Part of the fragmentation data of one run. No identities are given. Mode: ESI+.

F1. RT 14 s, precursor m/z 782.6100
204.0868	1000
274.0917	960
366.1388	636
138.0554	502
168.0658	404
292.1007	357
186.0765	244
197.0447	206
167.0339	177
222.0990	172
384.1497	155
179.0341	149
275.0942	143
215.0552	124
126.0540	112
178.0483	108
232.0796	96
528.1912	93

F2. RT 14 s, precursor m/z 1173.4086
204.0872	1000
274.0917	978
366.1394	962
292.1023	640
657.2333	455
168.0663	352
186.0761	262
138.0542	260
384.1499	158
528.1942	156
222.0960	139
275.0940	129
367.1429	124
126.0544	115
205.0889	104
144.0641	103
658.2378	96
454.1565	92

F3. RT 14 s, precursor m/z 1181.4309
204.0867	1000
366.1412	650
274.0933	630
292.1045	503
168.0646	472
138.0559	299
126.0544	266
407.1649	206
186.0753	191
222.0980	171
388.1172	171
892.2903	153
274.0630	144
147.1147	137
205.0895	133
167.0329	115
1139.8953	113
258.1107	111

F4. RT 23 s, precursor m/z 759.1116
622.0287	1000
121.0649	428
623.0308	147
138.0919	91

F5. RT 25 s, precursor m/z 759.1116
622.0281	1000
121.0649	452
623.0324	172
138.0920	91

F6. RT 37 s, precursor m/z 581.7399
204.0881	1000
217.1192	981
186.0755	818
126.0552	798
232.1272	659
138.0556	586
215.1024	437
144.0659	432
198.0794	364
274.0928	364
219.1329	356
121.0289	285
168.0658	247
167.0353	207
197.0438	183
366.1365	182
214.0695	157
182.0474	152

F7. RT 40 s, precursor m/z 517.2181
126.0538	1000
189.1238	972
186.0753	962
144.0651	916
274.0919	892
189.0879	753
204.0864	734
121.0282	696
270.1450	666
197.0441	647
292.1004	591
196.0623	520
138.0549	511
167.0335	478
161.0929	466
168.0656	454
171.0760	445
377.1992	424

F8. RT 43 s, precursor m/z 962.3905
204.0871	1000
274.0919	672
292.1028	460
366.1394	431
186.0767	340
657.2325	253
306.1656	253
495.1802	236
189.0882	178
126.0549	138
168.0660	111
509.2423	103
275.0954	92
138.0543	88
658.2330	81
167.0326	72
288.1551	70
205.0904	69

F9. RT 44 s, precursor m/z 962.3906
204.0868	1000
274.0923	732
186.0763	494
366.1386	471
306.1653	344
495.1808	343
292.1017	332
657.2327	272
189.0876	219
126.0550	202
275.0939	120
144.0651	114
168.0662	104
138.0553	92
367.1417	89
509.2461	84
205.0905	84
496.1841	81

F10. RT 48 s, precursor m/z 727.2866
274.0915	1000
167.0341	510
215.0583	465
186.0761	382
292.1037	374
204.0871	357
197.0428	286
126.0570	281
214.0692	274
399.1895	254
183.1127	219
121.0291	211
318.1261	203
369.1781	186
196.0594	183
256.0792	183
151.0392	166
179.0346	163

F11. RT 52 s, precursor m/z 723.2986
274.0919	1000
204.0883	670
573.2508	551
555.2364	493
292.1008	468
217.1188	450
126.0546	406
167.0338	406
197.0447	348
186.0778	318
387.1903	298
256.0826	293
603.2981	270
369.1750	223
138.0549	219
232.0809	204
196.0582	186
199.1089	181

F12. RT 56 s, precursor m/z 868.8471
274.0909	1000
204.0871	289
292.1013	262
789.3624	243
256.0823	212
214.0694	196
217.1191	182
167.0335	177
121.0299	166
275.0941	165
138.0553	160
186.0767	155
573.2462	149
574.2574	142
197.0446	138
555.2418	138
603.3008	138
172.0603	121

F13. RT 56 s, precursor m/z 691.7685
274.0916	1000
167.0339	378
204.0867	370
197.0446	274
292.1035	261
435.2086	238
126.0550	216
121.0292	214
186.0757	203
196.0591	179
219.1332	178
214.0699	159
144.0642	157
256.0828	147
168.0668	111
275.0940	110
217.1183	108
436.2137	104

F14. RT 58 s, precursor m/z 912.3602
274.0927	1000
292.1036	331
876.3914	300
660.2850	263
197.0466	260
186.0755	218
275.0987	199
642.2679	180
215.0548	156
256.0816	145
204.0871	137
121.0296	126
366.1392	126
126.0551	125
167.0341	124
214.0742	114
877.3987	102
217.1163	94

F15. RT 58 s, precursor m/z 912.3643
274.0919	1000
876.3942	309
167.0340	255
660.2809	255
292.1028	202
126.0552	160
197.0472	157
275.0952	130
204.0870	126
603.3017	114
642.2693	113
877.4072	112
121.0299	110
293.1091	107
256.0817	103
186.0768	91
643.2712	91
214.0727	82

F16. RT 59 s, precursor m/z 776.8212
274.0922	1000
605.3131	332
167.0344	306
292.1005	229
197.0471	208
204.0851	201
399.1900	177
417.2005	173
516.2666	169
186.0766	164
498.2565	128
606.3213	122
138.0555	113
232.0830	107
179.0325	106
229.1183	103
377.1995	95
168.0664	93

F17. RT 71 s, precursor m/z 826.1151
622.0266	1000
188.0705	530
623.0276	146
205.0978	122
189.0718	73
144.0832	45
540.0009	43

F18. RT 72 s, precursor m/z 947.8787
274.0917	1000
204.0860	280
292.1042	220
217.1144	170
179.0363	141
215.0549	133
275.0966	127
799.3209	125
167.0318	114
369.1659	114
366.1368	110
138.0565	106
603.3005	106
197.0458	100
713.3046	96
789.3646	96
687.3253	93
186.0764	87

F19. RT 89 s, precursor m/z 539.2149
126.0551	1000
204.0879	646
227.1028	594
199.1078	334
138.0534	224
216.0965	221
181.0619	201
186.0789	184
84.0439	178
189.0871	167
310.1401	158
324.1189	156
328.1518	153
405.1625	147
144.0672	146
171.0774	146
209.0564	143
529.2210	141

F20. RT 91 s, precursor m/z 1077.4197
857.3143	1000
755.2803	960
554.2077	780
453.1619	760
405.1607	659
204.0869	651
858.3180	521
422.1865	504
536.2009	496
324.1188	490
874.3383	489
856.3312	448
631.2562	429
756.2843	425
310.1368	410
668.2505	398
650.2366	389
227.1032	378

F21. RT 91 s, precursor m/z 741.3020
274.0911	1000
534.2758	564
292.0987	325
306.1649	292
197.0454	244
204.0866	214
399.1882	198
535.2808	190
167.0343	186
189.0854	164
316.1528	164
256.0818	161
215.0560	150
172.0567	144
229.1211	137
194.0711	132
217.1178	132
144.0668	130

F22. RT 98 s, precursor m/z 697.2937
274.0909	1000
204.0858	432
186.0776	380
179.0356	319
167.0350	294
197.0450	294
428.2508	279
275.0931	259
214.0708	249
138.0568	233
121.0298	220
228.1326	202
126.0545	191
292.1028	169
215.0546	164
256.0775	164
168.0649	162
316.1344	143

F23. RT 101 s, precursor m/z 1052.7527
274.0922	1000
204.0878	443
292.1028	396
186.0767	209
167.0333	138
197.0441	133
366.1410	126
293.1053	112
179.0346	109
256.0827	105
275.0965	104
126.0538	99
232.0833	90
530.2808	88
495.1844	81
205.0917	75
214.0684	73
121.0293	70

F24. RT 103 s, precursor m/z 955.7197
274.0910	1000
204.0873	507
292.1036	418
167.0346	309
275.0940	273
186.0755	220
197.0427	193
366.1374	188
256.0792	170
144.0654	149
138.0554	135
214.0717	127
168.0654	109
126.0548	105
731.3220	103
495.1752	95
530.2819	92
232.0811	89

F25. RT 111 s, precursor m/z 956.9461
274.0925	1000
292.1030	269
204.0874	259
167.0348	144
751.4338	119
275.0969	117
168.0638	104
256.0818	104
215.1378	103
179.0339	97
197.0448	96
214.0726	83
186.0777	75
138.0553	75
752.4401	74
215.0560	63
366.1394	63
196.0611	60

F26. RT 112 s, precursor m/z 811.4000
274.0921	1000
204.0868	604
186.0764	398
126.0553	381
292.1029	281
751.4319	225
215.1390	216
167.0345	216
197.0453	201
138.0552	168
144.0668	144
256.0814	137
275.0953	129
211.1445	122
752.4365	107
308.1968	106
179.0341	105
214.0712	101

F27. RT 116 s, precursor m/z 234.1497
188.1072	1000
162.0908	814
148.0758	810
204.1051	658
133.0535	645
216.1382	623
192.1391	559
122.0616	547
234.1514	525
173.0834	517
150.0905	468
120.0810	358
109.0512	355
163.0999	344
146.0616	333
147.0670	333
172.0758	331
176.0721	276

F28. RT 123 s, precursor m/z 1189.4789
462.2669	1000
480.2767	743
498.2872	609
463.2695	263
478.2617	248
481.2786	174
499.2901	169
516.2969	154
514.2827	142
1013.5737	122
496.2714	121
1031.5833	120
337.2518	114
460.2509	109
1111.5411	88
1029.5695	79
479.2646	76
1032.5894	68

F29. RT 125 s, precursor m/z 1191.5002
462.2670	1000
480.2765	695
498.2878	612
463.2697	308
481.2802	213
499.2912	167
1013.5755	145
516.2975	126
1031.5864	120
337.2524	110
1111.5432	94
1032.5918	82
1014.5798	75
464.2672	68
482.2782	54
517.3019	43

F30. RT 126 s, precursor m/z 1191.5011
462.2669	1000
480.2763	755
498.2868	641
463.2691	312
481.2811	240
499.2903	213
1031.5848	137
516.2971	136
1013.5744	110
337.2521	110
464.2677	85
1014.5778	77
1032.5890	73
1111.5399	60
500.2865	53
482.2774	49
338.2566	45
517.3019	45

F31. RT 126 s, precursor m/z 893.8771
462.2659	1000
480.2762	499
463.2672	344
337.2516	251
498.2874	239
481.2816	154
338.2552	114
499.2903	107
464.2701	96
126.0223	74
319.2417	57
227.1425	50

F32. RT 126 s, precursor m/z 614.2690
462.2659	1000
337.2524	428
463.2690	302
480.2753	170
319.2404	146
126.0224	130
227.1440	107
208.0644	89
338.2552	86
464.2661	77
209.1322	56
213.1644	55
481.2800	50
498.2872	50
241.1944	48
199.1480	46
227.1787	41

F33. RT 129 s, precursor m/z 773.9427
480.2764	1000
462.2655	574
126.0219	430
481.2808	300
337.2523	295
355.2623	197
463.2693	189
498.2874	115
482.2779	113
464.2681	76
319.2419	74
338.2554	72
356.2662	67
208.0651	62
161.1334	52
159.1166	44

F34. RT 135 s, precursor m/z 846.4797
462.2664	1000
480.2753	300
463.2704	280
337.2516	259
267.1741	127
498.2866	117
481.2806	114
338.2550	85
464.2699	85
331.1890	66
227.1437	56
319.2420	49

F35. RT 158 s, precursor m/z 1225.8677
373.2750	1000
355.2641	509
374.2776	215
817.5807	188
356.2669	111
818.5828	87
391.2839	51
799.5690	50

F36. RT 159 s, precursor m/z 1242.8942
373.2742	1000
426.3213	826
355.2632	407
817.5808	396
374.2770	205
427.3238	189
818.5831	182
391.2835	110
356.2668	103
799.5704	60
819.5853	51
834.6061	43

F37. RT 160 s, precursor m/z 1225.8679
373.2737	1000
355.2633	562
374.2762	229
817.5773	162
356.2667	134
818.5839	76
391.2833	69
799.5688	66
375.2799	43

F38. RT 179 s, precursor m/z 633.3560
633.3558	1000
318.3032	298
282.2747	250
455.3096	204
130.0497	199
183.1146	185
105.0714	180
165.0897	180
145.0995	172
459.3313	167
159.0784	164
143.0874	148
315.1992	148
409.2723	148
151.0766	134
122.0266	132
278.0062	124
159.1147	121

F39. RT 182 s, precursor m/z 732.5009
318.3003	1000
319.3029	219
300.2894	203
282.2798	146
301.2924	51

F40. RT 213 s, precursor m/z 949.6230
496.3390	1000
184.0739	471
497.3426	274
104.1072	136
478.3299	65
498.3455	46

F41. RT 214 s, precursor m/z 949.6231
496.3394	1000
184.0734	350
497.3415	268
104.1070	133
478.3283	79

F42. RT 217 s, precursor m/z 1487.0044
496.3407	1000
991.6713	537
992.6748	265
497.3433	234
184.0743	89
993.6772	74
104.1072	72

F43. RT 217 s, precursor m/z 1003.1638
496.3391	1000
518.3206	686
104.1066	329
184.0735	298
497.3419	275
459.2487	227
519.3233	191
991.6687	175
460.2499	69
478.3296	68
992.6714	68
510.3522	44

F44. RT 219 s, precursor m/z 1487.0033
496.3405	1000
991.6716	437
497.3436	241
992.6749	201
104.1072	124
184.0739	113
993.6771	65
498.3484	56

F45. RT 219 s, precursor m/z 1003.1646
496.3392	1000
518.3208	770
184.0739	486
104.1071	425
459.2486	320
497.3418	294
519.3264	275
991.6703	122
478.3286	96
992.6724	68
508.3352	67
498.3472	67
460.2530	63
520.3273	48
510.3547	44

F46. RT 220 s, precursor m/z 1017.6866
184.0744	1000
496.3397	721
522.3548	386
518.3217	215
104.1070	201
497.3425	179
1017.6847	140
523.3582	118
519.3238	105
459.2475	90
185.0774	48
478.3276	46

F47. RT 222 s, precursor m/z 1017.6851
184.0734	1000
496.3401	793
522.3550	611
104.1070	298
497.3426	149
1017.6857	139
523.3559	113
518.3220	108
185.0769	74
478.3275	73
504.3424	66
438.2947	66
519.3221	53
459.2468	41

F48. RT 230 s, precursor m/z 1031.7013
522.3541	1000
510.3547	885
184.0740	799
523.3578	379
104.1071	362
511.3584	312
1031.7028	304
532.3387	109
544.3374	94
524.3555	89
485.2618	85
504.3400	83
492.3469	66
536.3542	64
510.2534	63
185.0770	55
339.2941	49
512.3617	44

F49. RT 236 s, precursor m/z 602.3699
341.3041	1000
342.3078	276
425.3387	254
199.0211	249
217.0331	249
313.1547	174
155.0109	139
426.3410	101
98.9850	90
602.3668	83
261.0367	73
184.0734	73
343.3091	68
268.2773	47
473.2624	47
467.3434	40

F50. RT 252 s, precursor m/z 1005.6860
524.3710	1000
184.0741	796
525.3740	346
341.3062	98
104.1059	89
482.3215	82
185.0772	80
526.3762	58
506.3585	53

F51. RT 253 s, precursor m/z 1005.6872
524.3706	1000
184.0740	710
525.3733	330
104.1076	167
506.3594	73
526.3776	70
185.0767	59
341.3048	56

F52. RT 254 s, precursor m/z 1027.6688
546.3524	1000
487.2811	296
547.3563	280
104.1066	178
488.2856	129
184.0760	128
524.3721	126
548.3653	72
504.3072	50
146.9851	49
341.3032	49
548.3002	47

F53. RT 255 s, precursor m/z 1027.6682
546.3514	1000
487.2784	425
547.3535	282
104.1079	252
524.3734	107
488.2831	94
548.3607	65
105.1117	61
184.0707	54
86.0969	42

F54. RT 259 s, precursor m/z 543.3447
487.2787	1000
104.1072	347
146.9821	266
341.3039	224
488.2815	131

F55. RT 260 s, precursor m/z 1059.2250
524.3718	1000
546.3517	834
104.1071	413
184.0745	365
487.2802	359
547.3535	308
525.3718	303
1047.7351	97
506.3595	88
546.2599	72
1048.7347	70
526.3760	61
538.3844	60
1049.7340	58
488.2817	57
548.3591	46
185.0792	43
105.1093	41

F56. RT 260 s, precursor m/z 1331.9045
546.3525	1000
547.3582	299
1069.7141	275
104.1073	274
487.2788	241
1070.7200	229
524.3710	98
488.2846	81
1071.7155	65
548.3550	64
184.0712	63
525.3759	40

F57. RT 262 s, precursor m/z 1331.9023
546.3517	1000
1069.7188	296
547.3565	280
104.1076	268
487.2787	197
524.3699	191
1070.7202	156
488.2846	74
525.3705	67
548.3617	64
105.1129	57
546.2341	55
184.0746	51
1071.7183	51
86.0959	45

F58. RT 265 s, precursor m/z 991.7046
524.3707	1000
184.0730	491
525.3723	275
104.1069	265
506.3568	132
487.2855	68
526.3727	64
546.3467	55
989.5472	53
488.2776	45
184.0457	44
105.1104	41

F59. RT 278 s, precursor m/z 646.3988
469.3649	1000
470.3671	335
199.0219	113
646.3986	73
471.3701	60

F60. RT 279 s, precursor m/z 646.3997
469.3644	1000
470.3673	391
199.0208	141
646.4000	95
471.3723	71

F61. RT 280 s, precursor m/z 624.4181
622.0293	1000
540.0062	152
477.9911	72
393.9704	63
558.0154	61

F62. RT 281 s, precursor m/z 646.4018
469.3653	1000
470.3710	288
199.0235	230
315.2015	92
471.3699	92
199.1159	84
253.1864	75
185.0943	60
184.0741	59
167.0961	54
122.0058	53
91.0560	49
165.0562	49
104.1047	46
263.2401	46
318.2218	45
233.0670	43
529.0812	43

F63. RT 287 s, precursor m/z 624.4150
622.0286	1000
165.0917	184
540.0070	159
477.9898	66
558.0162	62
475.9923	48
393.9716	45

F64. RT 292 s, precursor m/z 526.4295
184.0738	1000
341.3041	249
133.0861	226
104.1068	166
185.0788	166
327.1963	129
155.0115	117
125.0007	116
86.0946	108
283.1765	100
177.1105	86
186.0777	82
166.0612	71
524.3770	71
354.2911	66
86.0788	62
240.0991	62
506.3683	58

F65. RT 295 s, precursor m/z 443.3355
443.3343	1000
165.0897	107
160.0897	75
95.0880	72
441.2448	65
259.1429	64
239.9448	59
135.1130	56
109.1067	54
183.1162	54
137.0947	53
209.1325	53
145.1033	51
184.0823	51
238.2359	51
205.1972	50
280.2152	50
99.0492	48

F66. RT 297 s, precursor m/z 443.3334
443.3344	1000
204.0437	147
147.1181	92
79.0576	88
107.0798	86
247.0201	86
281.1896	80
347.1188	80
96.0694	78
81.0478	76
199.9934	76
109.1005	74
158.0179	74
270.0134	74
278.2255	71
95.0863	69
154.0182	69
184.1521	69

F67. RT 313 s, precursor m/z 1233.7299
366.1396	1000
204.0867	670
186.0763	436
367.1455	245
205.0941	139
544.4899	127
144.0629	120
126.0560	96
168.0634	84
574.3720	81
184.0674	74
127.0609	62
508.4870	59
545.4990	59
299.2040	54
187.0823	52
366.0915	52
760.9958	48

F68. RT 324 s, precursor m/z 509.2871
509.2878	1000
104.1096	179
369.3476	142
287.2762	134
159.1145	114
123.0881	84
273.2589	80
282.2640	80
135.1142	75
162.1448	75
293.1382	75
373.2151	75
480.2492	75
272.0947	71
124.9999	69
135.0437	69
478.2520	69
335.2933	67

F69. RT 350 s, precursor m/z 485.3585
485.3583	1000
483.3800	109
107.0264	82
147.1207	72
184.0700	70
165.0920	69
351.2301	69
107.0799	63
125.1203	63
263.2271	63
459.1248	59
482.3582	53
258.1801	38

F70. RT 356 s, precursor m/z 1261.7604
366.1401	1000
204.0872	850
186.0770	457
367.1435	219
205.0896	99
138.0556	92
126.0553	92
168.0658	90
144.0663	76
572.5241	71
187.0803	61
573.5304	51

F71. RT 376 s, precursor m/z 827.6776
184.0745	1000
469.3652	635
381.2968	518
305.9800	255
470.3692	228
746.8518	205
471.3746	167
184.0500	140
382.2999	140
824.7080	107
133.0886	93
825.4973	93
146.0743	90
513.3516	90
196.1095	88
502.2187	88
93.0718	83
300.2835	83

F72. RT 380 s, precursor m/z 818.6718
184.0740	1000
638.6030	147
185.0781	121
282.2787	112
264.2633	74
301.2893	66
815.5431	61
300.2861	59
639.6125	59
140.0712	49
656.6188	48
300.1385	47
816.6435	42
761.4431	42
252.2736	41

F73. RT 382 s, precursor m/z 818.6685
184.0742	1000
282.2814	174
638.6082	150
185.0781	91
300.2943	79
639.6121	68
123.1214	63
656.6257	58
620.6009	46
815.7385	42

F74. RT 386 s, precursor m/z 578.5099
578.5104	1000
576.4946	602
184.0712	244
383.3614	106
300.2910	90
376.2324	90
437.3622	90
266.2956	88
189.1175	78
283.1064	78
545.1830	78
534.1684	76
267.1738	74
278.2456	69
323.2727	69
282.2847	67
558.4803	65
218.1531	55

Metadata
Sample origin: Mus musculus
MS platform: impact
Genotype: ApoE knockout
Material: feces
Data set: ApoE-Knockout Mice Hypoxia Antibiotics
Keywords: Fecal, Mouse, Hypoxia
Repository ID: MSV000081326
